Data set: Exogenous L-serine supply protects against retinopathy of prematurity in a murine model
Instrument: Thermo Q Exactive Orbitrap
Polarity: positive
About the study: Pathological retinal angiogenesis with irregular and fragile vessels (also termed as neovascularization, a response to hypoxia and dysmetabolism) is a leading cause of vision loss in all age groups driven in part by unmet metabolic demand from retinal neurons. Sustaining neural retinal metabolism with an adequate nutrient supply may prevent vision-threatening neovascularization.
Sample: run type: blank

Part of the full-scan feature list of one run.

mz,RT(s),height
664.7939,1314,6.8e3
78.3375,1317,6.8e3
78.9437,1318,1.0e4
662.7321,1319,5.9e3
600.7317,1321,1.4e4
160.8644,1321,1.2e4
210.1957,1321,6.1e3
145.0133,1322,1.9e4
430.7936,1322,8.3e3
109.0762,1322,7.3e3
494.7671,1324,3.0e4
534.7596,1324,1.4e4
472.7855,1324,1.1e4
596.7860,1324,8.6e3
433.7978,1324,7.7e3
702.7497,1324,7.3e3
267.1080,1324,7.0e3
680.7685,1324,7.0e3
87.0445,1324,6.8e3
177.1268,1324,5.9e3
616.7053,1325,1.2e4
74.0856,1325,1.1e4
550.7338,1325,1.1e4
324.1462,1325,7.0e3
640.7497,1325,6.3e3
94.9135,1325,6.2e3
252.9963,1325,5.8e3
339.3443,1326,9.8e3
722.6696,1326,6.5e3
512.7394,1326,6.2e3
225.0939,1326,5.9e3
428.7954,1328,3.5e4
466.7776,1328,9.2e3
632.6793,1328,7.2e3
268.9014,1328,6.8e3
566.7078,1328,6.0e3
388.8028,1329,5.2e4
510.7412,1329,2.4e4
450.8033,1329,1.5e4
382.7948,1329,1.1e4
178.0350,1329,9.9e3
512.8041,1329,9.1e3
534.7854,1329,8.1e3
340.8032,1329,8.0e3
428.8215,1329,7.3e3
696.7430,1329,6.3e3
338.8050,1330,2.7e4
460.7431,1330,8.3e3
344.8390,1330,7.0e3
496.7652,1330,6.4e3
550.7597,1332,5.8e3
390.8010,1333,1.2e4
488.7593,1333,8.2e3
262.0499,1333,7.6e3
184.0600,1333,6.1e3
404.7768,1335,2.5e4
298.8126,1335,2.5e4
86.9091,1335,2.3e4
444.7694,1335,1.8e4
526.7154,1335,1.1e4
300.8107,1335,8.3e3
528.7777,1335,6.4e3
247.1079,1335,6.4e3
264.0852,1335,6.1e3
406.7748,1336,8.2e3
420.7507,1336,7.9e3
260.8569,1336,6.3e3
105.9536,1337,3.0e4
416.3720,1337,7.2e3
446.7676,1337,7.1e3
285.2973,1337,7.0e3
388.3410,1337,6.5e3
74.1088,1339,9.9e3
112.0758,1339,7.9e3
146.9485,1339,6.9e3
356.2899,1339,6.5e3
124.1120,1339,6.0e3
434.9518,1340,7.3e3
215.0641,1340,6.9e3
185.0682,1341,1.7e4
353.0064,1341,1.1e4
368.9804,1341,9.9e3
223.0238,1341,9.2e3
258.8515,1341,7.2e3
84.4277,1341,6.9e3
418.9782,1341,5.9e3
313.0138,1343,1.1e4
207.0499,1344,1.9e4
247.0423,1344,1.4e4
297.0399,1344,7.7e3
173.0804,1344,6.4e3
169.0943,1346,3.7e4
191.1019,1346,2.1e4
231.0685,1346,1.4e4
126.0912,1346,7.8e3
147.0801,1346,6.5e3
191.0761,1347,3.1e4
177.1083,1347,1.2e4
199.0901,1347,9.1e3
263.0162,1347,7.4e3
88.0220,1347,7.3e3
99.0920,1348,1.1e4
125.0902,1350,6.9e3
88.4362,1350,6.6e3
221.7345,1350,6.3e3
199.1161,1351,8.2e3
115.0866,1351,7.8e3
78.3380,1351,6.7e3
328.9878,1351,6.6e3
213.0740,1353,5.0e4
340.8327,1353,6.1e3
89.0713,1353,6.0e3
197.1003,1354,2.4e4
229.1162,1354,1.3e4
81.0704,1354,7.0e3
218.8591,1354,6.9e3
235.0560,1354,6.8e3
236.9154,1354,5.8e3
185.1715,1355,4.8e4
223.0823,1355,3.5e4
122.0843,1355,3.4e4
105.9536,1355,2.9e4
219.1080,1355,1.9e4
114.1026,1355,1.1e4
98.0603,1355,6.6e3
167.1161,1355,6.0e3
127.0977,1357,1.8e4
157.1079,1357,1.1e4
219.0820,1357,6.4e3
184.1297,1358,5.6e4
177.1226,1358,2.3e4
207.1084,1358,1.6e4
167.1032,1359,5.0e4
136.1025,1359,1.2e4
75.0761,1359,1.2e4
131.1289,1361,6.5e3
185.1728,1362,4.7e4
112.0870,1362,1.0e4
100.0396,1362,6.5e3
126.1275,1362,6.0e3
122.1104,1364,5.8e3
189.1339,1366,2.6e4
156.1492,1366,6.6e3
178.9024,1368,1.4e4
234.8687,1368,1.1e4
181.1176,1368,5.8e3
258.8805,1369,6.1e3
202.8852,1370,6.9e3
145.0137,1372,2.0e4
74.1084,1372,1.5e4
69.0341,1372,6.3e3
218.9067,1373,1.0e4
194.8764,1373,6.2e3
137.1070,1373,6.2e3
218.8949,1375,2.2e4
196.8772,1375,9.4e3
272.8652,1375,7.9e3
300.8405,1375,7.6e3
131.1177,1375,6.7e3
144.8958,1375,6.7e3
87.0445,1375,6.0e3
284.8660,1376,9.4e3
84.4258,1376,6.9e3
101.0600,1376,6.1e3
202.9328,1377,6.2e3
235.1685,1377,6.1e3
156.1015,1379,6.0e3
234.8806,1381,8.5e3
180.9034,1384,1.4e4
296.9018,1386,6.4e3
118.0319,1386,6.1e3
324.8589,1386,5.9e3
105.9536,1387,2.8e4
338.8401,1388,7.9e3
126.0661,1393,6.0e3
324.1464,1393,5.9e3
74.1087,1394,9.9e3
175.1612,1394,7.1e3
123.5942,1395,2.6e4
256.8914,1397,1.5e4
229.1540,1397,9.2e3
78.3373,1397,6.4e3
169.1331,1397,6.0e3
190.1625,1398,1.2e4
298.1865,1400,8.4e3
156.9327,1400,6.1e3
145.0141,1401,1.4e4
332.8320,1401,7.3e3
84.4252,1401,7.1e3
296.9018,1401,6.6e3
296.8840,1401,5.8e3
243.2060,1402,6.4e3
146.9477,1404,8.4e3
247.1776,1404,7.2e3
280.9278,1405,1.4e4
164.9296,1405,1.1e4
97.0400,1405,6.3e3
316.8582,1406,1.6e4
356.2896,1409,6.3e3
78.3376,1409,6.2e3
